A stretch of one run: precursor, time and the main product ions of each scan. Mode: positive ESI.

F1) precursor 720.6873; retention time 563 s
667.6039	100
703.6245	40
685.6136	21
385.3300	19
402.3574	16
411.3846	13
403.3625	12
386.3351	12
384.3250	8
411.3259	5
401.3546	5
666.6050	4
393.3711	4
375.3625	3

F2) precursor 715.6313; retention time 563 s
679.6060	100
715.6313	25
398.3462	21
384.3254	18
679.5601	15
661.5757	13
697.6129	13
398.3315	12
401.3506	11
415.3764	10
405.3365	6
697.5654	5
697.6345	5
406.3342	5

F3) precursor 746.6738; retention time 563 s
665.5962	100
701.6207	64
384.3236	22
401.3515	20
683.6085	20
419.3993	4
355.2990	3
693.5940	2

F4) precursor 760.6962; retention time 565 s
665.5859	100
284.2926	65
701.6207	52
384.3301	33
433.4139	23
683.5927	23
401.3487	21
451.3685	16
725.5150	14
683.6376	10
310.3019	9
293.2793	8
332.2983	8
701.6868	6

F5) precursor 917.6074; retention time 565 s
917.6006	100
693.3650	19
581.2332	15
471.2346	14
637.3144	13
749.4358	13
805.4983	10
527.2981	10
527.3182	9
415.1747	8
665.5944	6
563.2245	6
619.2733	5
731.4269	3

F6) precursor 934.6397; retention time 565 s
934.6358	100
749.4198	45
527.3008	41
693.3571	38
637.3047	28
471.2358	24
675.3446	22
805.4835	22
581.2418	20
415.1743	18
731.4216	17
563.2222	14
731.3911	14
619.2848	13

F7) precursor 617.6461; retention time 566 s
313.2678	100
599.4593	83
599.5156	83
573.4379	81
310.3156	60
308.2985	60
95.0870	44
564.4554	40
83.0894	31
599.4904	28
133.0830	26
293.2858	19
119.0833	12
113.0984	12

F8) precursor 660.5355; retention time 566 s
507.4041	100
313.2738	69
589.4701	39
625.5067	36
467.3841	34
607.4988	32
229.1415	21
351.2529	21
467.3621	20
277.2079	14
643.4618	10
642.5618	10
642.5278	7
625.4442	7

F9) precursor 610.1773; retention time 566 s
355.0681	100
610.1807	62
301.1422	54
281.0504	48
267.0006	38
592.5234	35
279.2319	21
221.0798	20
400.9867	18
593.4880	14
413.3802	14
311.2827	13
430.3786	11
73.0472	10

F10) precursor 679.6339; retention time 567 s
661.6172	100
643.6177	93
381.3803	34
379.3675	22
625.5464	11
362.3396	10
364.3743	7
661.5735	6
661.6695	6
100.1118	5
109.1019	5
407.3415	5
370.3204	4
111.1183	4

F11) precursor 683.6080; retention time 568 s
647.6351	100
665.6207	54
666.5233	20
382.3855	19
383.3885	11
384.3282	11
381.3873	9
401.3526	5
245.1850	5
646.6286	4
365.3613	4
311.3128	4
310.3098	4
553.4584	3

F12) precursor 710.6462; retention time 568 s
401.3410	100
692.5659	15
693.5411	14
665.5162	9
674.6501	9
674.6774	8
245.1871	7
382.3857	7
383.3372	7
647.6267	7
421.3416	6
580.4440	6
381.3777	5
383.3945	5

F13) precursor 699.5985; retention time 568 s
681.5932	100
663.5822	94
699.6082	44
384.3276	27
401.3508	18
663.5532	17
399.3483	13
690.5440	10
646.5112	9
313.2707	8
391.2742	8
105.0732	7
131.0831	6
400.3195	6

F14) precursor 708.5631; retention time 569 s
691.5408	100
447.3574	46
245.1882	46
86.0982	14
673.4980	10
419.3624	10
578.4323	9
578.4520	9
532.4473	8
427.3373	7
465.3736	6
690.5958	5
673.5595	5
655.4661	5

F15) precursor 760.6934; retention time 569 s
665.5948	100
384.3273	44
401.3538	35
701.6287	26
701.6027	25
683.6018	23
412.3629	15
760.6859	11
412.3455	10
355.3013	8
429.3846	8
693.6166	8
693.6414	5
367.3258	5

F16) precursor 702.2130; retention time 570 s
666.5998	100
385.3307	63
402.3573	29
684.6111	19
401.3522	17
384.3289	11
355.0710	11
665.5932	11
429.0902	8
371.1017	8
341.0178	6
445.1212	5
356.3049	4
281.0535	4

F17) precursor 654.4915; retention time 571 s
601.4967	100
601.4500	80
479.3698	62
619.4595	61
493.3929	45
636.4954	41
147.0816	37
163.0758	36
465.3761	26
145.0648	25
313.2697	22
654.4857	21
282.2781	21
618.5395	20

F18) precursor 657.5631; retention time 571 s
639.5617	100
358.3096	18
384.3253	17
604.4918	17
401.3555	12
329.2720	11
639.4797	10
357.2941	10
639.6044	10
621.4832	9
622.4540	7
385.3245	6
375.3427	6
313.2717	4

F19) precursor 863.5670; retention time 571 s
80.0507	100
863.5577	45
827.6030	21
666.5632	6
358.3129	6
539.3314	6
358.3343	3

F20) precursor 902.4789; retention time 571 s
540.2552	100
460.3334	58
902.4922	28
687.3278	28
673.6744	24
870.4705	20
870.4270	13
409.4148	10
687.3011	10
607.3871	8
120.0799	7
388.2234	7
443.3074	7
381.4019	7

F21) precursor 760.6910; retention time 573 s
665.5961	100
384.3275	38
701.6167	37
401.3522	30
683.6045	25
355.2934	5
742.5687	3
367.2966	2

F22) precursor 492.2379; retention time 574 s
163.0747	100
145.0648	65
133.0648	53
105.0697	48
107.0495	44
295.1394	27
147.0816	23
159.0808	20
251.1052	19
189.0898	19
177.0897	19
121.0653	16
457.1900	16
227.1107	15

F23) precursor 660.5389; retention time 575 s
507.4038	100
313.2732	31
269.1753	18
589.4725	16
607.4807	11
625.4844	10
660.5366	8
607.4470	7
607.5174	5
625.5293	4
277.2140	4
149.1338	3
351.2572	3

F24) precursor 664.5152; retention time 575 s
629.4805	100
293.2125	45
337.2747	45
367.2517	25
664.5074	22
629.4474	20
646.6193	17
145.1107	8
630.4705	8
275.2030	8
381.3803	7
502.4484	7
401.3491	6
629.5187	6

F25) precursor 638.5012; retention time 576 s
603.4781	100
620.5767	28
273.2009	24
603.4355	24
585.4649	20
367.2511	17
621.4594	16
311.2553	14
81.0720	13
161.1313	12
602.4886	12
365.2323	9
620.6181	8
265.2231	8

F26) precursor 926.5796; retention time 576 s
585.4487	100
585.4991	26
307.2235	21
873.6459	20
335.2667	19
816.5726	17
567.4412	14
891.6934	14
231.1612	9
908.6547	9
211.1303	9
259.2102	7
567.4681	7
493.4029	7

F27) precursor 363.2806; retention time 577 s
186.1280	100
146.0987	44
321.2369	37
346.1612	27
147.1167	10
171.1053	9
83.0494	6
111.1160	4
346.1753	4
176.1519	3

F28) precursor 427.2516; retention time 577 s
427.2487	100
179.0010	56
164.9865	34
247.0652	18
329.1403	8
261.0811	8
194.9951	6
409.3825	5
163.1441	4
81.0681	2
83.0849	1
95.0827	1
205.0192	1
101.0589	1

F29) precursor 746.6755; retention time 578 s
665.5944	100
723.6030	47
701.6115	43
401.3530	37
384.3283	36
683.5984	20
693.6329	8
729.6470	6
355.3000	6
693.5939	3
367.3105	3

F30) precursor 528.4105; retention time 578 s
475.4410	100
511.3816	31
493.4116	29
528.4164	25
493.4650	14
457.4301	10
457.4064	5
123.1126	4
89.0597	3
111.1175	3
67.0552	3
371.2317	3
133.0852	3
178.9992	3

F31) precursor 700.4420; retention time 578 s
665.5965	100
401.3533	61
682.5942	43
683.6230	42
646.5810	41
149.0241	40
665.4964	36
387.1308	31
664.5719	30
683.5165	24
493.3835	21
533.4033	20
399.3466	17
700.4476	17

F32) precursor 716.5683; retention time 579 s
681.5942	100
699.6099	97
699.5823	72
401.3550	50
399.3392	41
698.5812	41
164.0939	38
467.3799	33
663.5757	29
681.6290	27
384.3349	27
387.3559	24
663.6006	22
662.5822	22

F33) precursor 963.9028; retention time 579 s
963.9125	100
645.6241	70
945.9055	30
663.6234	27
645.6502	25
945.8773	17
663.6552	6
100.1168	6
646.6223	3

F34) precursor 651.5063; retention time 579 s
449.3698	100
203.1388	68
86.0962	66
467.3875	58
538.4213	42
421.3768	40
316.2227	32
538.4385	27
185.1319	24
421.4008	17
157.1325	16
132.0993	15
336.2816	6
633.5117	4

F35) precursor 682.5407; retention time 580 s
646.6305	100
664.6416	27
382.3881	24
665.5187	9
381.3849	8
365.3610	7
449.3785	5
383.2438	4
364.3595	4
493.3860	4
100.1128	4
566.4449	3
217.1557	3
421.3778	3

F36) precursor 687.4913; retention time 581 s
687.4955	100
669.6199	12
651.5726	9
489.3688	6
387.3514	6
647.6389	5
386.3271	5
404.3794	5
669.6470	4
588.4352	3
669.5016	3
403.3788	3
382.3956	3
670.6543	2

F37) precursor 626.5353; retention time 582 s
608.4126	100
626.5283	65
591.4680	56
608.5315	50
323.2312	36
296.3270	30
608.4823	29
577.4442	28
573.5341	28
534.5869	27
245.2333	18
133.1057	17
171.1186	15
105.0709	15

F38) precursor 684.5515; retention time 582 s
666.5895	100
648.6378	100
402.3489	49
648.6196	47
666.6492	32
401.3560	28
684.5476	26
384.3304	24
667.5229	24
383.3818	17
631.4534	15
649.4441	14
646.6317	13
631.5422	12

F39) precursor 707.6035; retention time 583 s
707.5982	100
672.4955	9
689.5168	5
423.3619	4
159.1199	2
119.0878	1

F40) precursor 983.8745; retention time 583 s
665.5886	100
983.8882	59
965.8571	35
401.3515	20
947.8361	14
983.8668	11
384.3313	11
665.6293	10
683.6104	9
965.9120	6
947.8538	4
947.8759	4
384.3165	4
683.5699	4

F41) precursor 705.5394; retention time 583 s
626.4205	100
669.6119	100
705.5409	83
80.0496	54
687.5140	45
669.5903	44
620.4982	36
565.2326	27
86.0989	24
387.3387	23
688.6232	23
385.3315	22
670.6249	22
608.4070	21

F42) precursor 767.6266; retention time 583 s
705.5928	100
705.6238	80
423.3951	41
410.3232	41
409.3139	20
705.6490	20
95.0882	20
109.0997	16
749.5168	14
424.3824	10
102.1309	10
386.3406	10
325.1892	9

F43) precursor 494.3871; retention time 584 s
105.0702	100
108.0539	68
164.0811	67
153.0493	64
107.0520	54
133.0592	45
163.0673	33
163.0772	25
91.0584	12

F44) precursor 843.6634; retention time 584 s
723.5875	100
590.4736	68
825.5713	27
95.0841	18

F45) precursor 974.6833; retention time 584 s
859.6302	100
921.6737	58
957.6474	47
903.7094	46
239.1671	32
956.7385	23
399.2789	23
711.5558	20
267.1964	19
129.0926	13
109.1010	12
111.0788	8
371.2358	7
267.1830	6

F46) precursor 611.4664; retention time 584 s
423.3640	100
575.5063	5
282.0555	4
177.1638	4
285.2204	3
400.9645	3
298.2715	3
267.0041	3
161.1310	2
327.2661	2
323.2642	2
299.2468	2

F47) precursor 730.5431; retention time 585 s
694.6208	100
667.6136	61
730.5527	61
685.6230	23
384.3349	21
386.3457	15
413.3558	12
712.6307	12
677.4279	12
385.3336	11
414.3906	11
685.5995	10
532.4705	10
694.5231	10

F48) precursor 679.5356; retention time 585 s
679.5280	100
231.1711	56
449.3697	50
421.3805	37
566.4557	27
86.0980	26
661.6285	25
580.4637	16
467.3783	16
580.4827	11
344.2586	10
213.1588	10
661.5761	10
338.3407	9

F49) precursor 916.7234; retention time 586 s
805.5420	100
799.6069	46
863.6561	41
561.4581	24
755.6879	22
579.3898	15
579.4433	15
899.6848	12
880.6290	12
787.5528	11
338.3376	11
755.6335	11
223.1414	9
109.0985	6

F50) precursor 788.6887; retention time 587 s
360.3235	100
312.3265	16
451.3540	13
338.3449	2
770.5692	2
477.3604	2

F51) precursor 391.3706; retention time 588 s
149.0232	100
80.0508	31
133.0662	16
148.0868	10
134.0679	10
167.0356	10
163.0755	9
107.0505	9
69.0727	6
147.0842	6
164.0813	6
105.0712	5
173.0815	5
106.0738	5

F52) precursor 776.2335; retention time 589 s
355.0707	100
371.1011	76
429.0869	46
341.0171	46
281.0502	45
445.1189	42
776.2300	31
312.3257	24
503.1041	24
266.9994	23
223.0641	18
297.0839	13
741.1948	11
519.1393	8

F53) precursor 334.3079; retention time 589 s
334.3040	100
100.1104	21
80.0513	12
79.0548	6
46.0723	4

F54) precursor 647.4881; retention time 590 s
647.4833	100
547.3967	15
335.2188	9
535.2959	9
479.2209	4
591.3724	3
591.3580	3
591.3325	3
310.3072	3
423.1754	3
479.2487	2
450.3361	2
335.3262	2
584.3964	2

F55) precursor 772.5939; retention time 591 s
693.5457	100
772.5845	63
715.5280	56
602.4595	52
245.1867	51
693.5204	44
755.5238	29
701.5806	23
467.3727	23
449.3866	23
489.3714	23
693.5823	22
449.3672	21
683.5753	19

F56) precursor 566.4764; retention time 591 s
548.5051	100
295.1328	49
277.2100	47
261.2209	46
507.3948	16
121.1062	8

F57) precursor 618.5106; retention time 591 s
618.5033	100
583.4882	45
397.3410	21
201.1128	17
565.4713	13
71.0895	9
601.4490	7
173.1281	4

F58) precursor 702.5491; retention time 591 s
666.5978	100
402.3556	34
385.3290	31
384.3257	18
684.6136	17
667.6110	14
401.3547	6
386.3401	5
356.3010	4
355.2984	3
685.6213	3
105.0701	2

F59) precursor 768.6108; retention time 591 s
751.5719	100
423.3716	99
750.6548	67
768.6173	59
580.4824	59
449.3741	58
751.6494	50
733.5670	49
697.5403	48
356.1510	46
421.3995	37
715.5328	33
709.6960	32
312.3309	32

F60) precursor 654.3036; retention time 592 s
654.2984	100
619.4657	14
325.1497	13
145.0638	10
163.0784	8
636.5621	8
307.1324	7
133.0672	7
323.2202	7
619.5073	6
423.3602	4
313.2773	4
619.4097	4
295.1376	4

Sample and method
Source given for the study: unidentified soil organisms
Acquired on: TripleTOF 5600
Sample: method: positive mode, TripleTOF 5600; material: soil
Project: Nitrogen deposition soil samples
